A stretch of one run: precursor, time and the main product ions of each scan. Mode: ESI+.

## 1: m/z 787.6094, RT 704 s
124.0869 = 37%, 124.9992 = 5%, 146.9816 = 9%, 164.0119 = 14%, 184.0730 = 100%, 185.0763 = 6%, 196.8646 = 6%, 551.3290 = 7%, 600.5117 = 5%, 607.3950 = 8%, 649.5562 = 5%, 664.4644 = 7%

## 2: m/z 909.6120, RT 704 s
87.0421 = 4%, 124.0862 = 26%, 184.0725 = 5%, 245.0989 = 8%, 247.1661 = 100%, 538.8062 = 5%, 639.5001 = 6%, 685.4453 = 12%, 686.4391 = 5%, 854.5933 = 4%

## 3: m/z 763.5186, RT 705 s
101.0716 = 71%, 102.0755 = 4%, 102.1315 = 4%, 184.0731 = 100%, 185.0813 = 14%, 186.0834 = 5%, 760.5947 = 5%

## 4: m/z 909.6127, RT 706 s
124.0891 = 37%, 206.1134 = 5%, 245.0641 = 6%, 246.2426 = 9%, 247.1671 = 100%, 248.1675 = 25%, 264.2541 = 4%, 685.4478 = 6%, 782.6173 = 5%

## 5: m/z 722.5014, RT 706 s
495.2643 = 11%, 496.2785 = 6%, 551.3306 = 17%, 607.3843 = 18%, 608.3997 = 8%, 640.4969 = 5%, 663.4590 = 7%, 685.4437 = 100%, 686.4238 = 8%, 686.4768 = 6%

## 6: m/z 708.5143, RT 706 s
439.2055 = 10%, 495.2679 = 73%, 496.2699 = 21%, 551.2551 = 5%, 551.3305 = 100%, 552.3325 = 40%, 553.3329 = 6%, 607.3929 = 100%, 608.3972 = 39%, 609.3989 = 9%, 663.4559 = 59%, 664.4639 = 25%, 665.4536 = 5%

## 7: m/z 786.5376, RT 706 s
123.0931 = 8%, 124.0880 = 100%, 125.0921 = 8%, 184.0724 = 91%, 185.0745 = 6%, 186.0709 = 5%, 551.3238 = 15%, 552.3215 = 5%, 578.5198 = 4%, 599.4993 = 5%, 607.3888 = 17%, 608.3911 = 11%, 663.4495 = 12%, 664.4564 = 7%

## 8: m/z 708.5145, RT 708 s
439.2026 = 12%, 495.2675 = 69%, 496.2702 = 22%, 551.3297 = 100%, 552.3327 = 38%, 553.3400 = 6%, 607.3915 = 99%, 608.3955 = 36%, 609.3979 = 9%, 663.4540 = 66%, 664.4568 = 24%, 665.4572 = 7%

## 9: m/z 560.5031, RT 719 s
230.0211 = 4%, 560.5024 = 100%

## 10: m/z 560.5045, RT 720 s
176.0981 = 3%, 560.5057 = 100%

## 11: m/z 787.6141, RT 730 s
124.0868 = 6%, 164.0133 = 5%, 184.0525 = 16%, 184.0749 = 100%, 185.0779 = 8%, 198.9708 = 5%, 226.9531 = 5%, 265.2751 = 5%, 561.5057 = 5%, 784.5691 = 6%

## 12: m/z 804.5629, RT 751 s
146.9821 = 15%, 184.0765 = 100%, 185.0804 = 11%, 619.4767 = 6%, 625.5289 = 7%, 668.6000 = 8%, 669.5958 = 7%, 743.4761 = 5%, 746.4882 = 6%, 747.4783 = 4%, 749.5151 = 5%, 804.5553 = 13%

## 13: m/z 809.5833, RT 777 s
146.9831 = 18%, 184.0727 = 100%, 185.0786 = 11%, 603.5572 = 6%, 625.5367 = 7%, 749.5073 = 5%

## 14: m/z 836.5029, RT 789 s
146.9831 = 16%, 181.0989 = 6%, 184.0479 = 11%, 184.0740 = 100%, 185.0797 = 10%, 208.0003 = 49%, 208.9987 = 7%, 627.5403 = 9%, 651.5400 = 14%, 652.5417 = 9%, 747.4894 = 8%, 778.5491 = 6%, 833.5920 = 5%, 834.6053 = 6%

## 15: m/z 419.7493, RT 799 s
125.0002 = 20%, 163.0143 = 60%, 181.0256 = 30%, 183.0314 = 20%, 184.0732 = 100%, 185.0106 = 18%, 187.0011 = 14%, 189.0056 = 19%, 191.0399 = 13%, 223.0251 = 29%, 240.0987 = 16%, 249.0440 = 15%, 263.0588 = 13%, 359.1657 = 16%

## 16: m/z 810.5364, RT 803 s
184.0719 = 100%, 185.0770 = 10%, 478.3276 = 15%, 479.3306 = 9%, 526.2512 = 5%, 526.3264 = 15%, 527.3317 = 6%, 599.5079 = 7%, 806.5750 = 6%, 808.5817 = 13%

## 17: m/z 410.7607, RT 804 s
86.0951 = 9%, 124.9998 = 10%, 163.0158 = 18%, 178.9780 = 4%, 184.0749 = 10%, 283.1563 = 4%, 331.2113 = 7%, 335.1778 = 5%, 343.1925 = 100%, 344.1988 = 22%, 361.2010 = 16%, 362.2082 = 5%

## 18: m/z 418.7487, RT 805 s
86.0961 = 27%, 124.9993 = 26%, 140.9852 = 8%, 163.0143 = 70%, 178.9791 = 8%, 181.0273 = 22%, 184.0735 = 59%, 189.0042 = 15%, 211.0266 = 9%, 241.0377 = 9%, 357.1514 = 17%, 358.1682 = 13%, 359.1652 = 100%, 360.1704 = 21%

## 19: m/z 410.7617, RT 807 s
86.0979 = 6%, 124.9998 = 6%, 163.0144 = 13%, 181.0273 = 6%, 184.0720 = 7%, 331.2166 = 8%, 337.2000 = 5%, 343.1942 = 100%, 344.1993 = 26%, 361.2038 = 25%, 362.2079 = 4%

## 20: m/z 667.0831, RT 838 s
539.9963 = 11%, 602.0233 = 5%, 622.0281 = 100%, 622.9769 = 5%, 623.0214 = 12%, 624.0427 = 5%

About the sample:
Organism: Mus musculus
Acquired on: maXis
Extract: methanol-water (7:3)
Material: gall bladder
Treatment: gavage of Taurocholic acid
Method: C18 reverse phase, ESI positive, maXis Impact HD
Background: antibiotic treated (ampicillin, vancomycin, neomycin, metronidazole)
Health: healthy
Study: Antibiotic Mice All Tissue
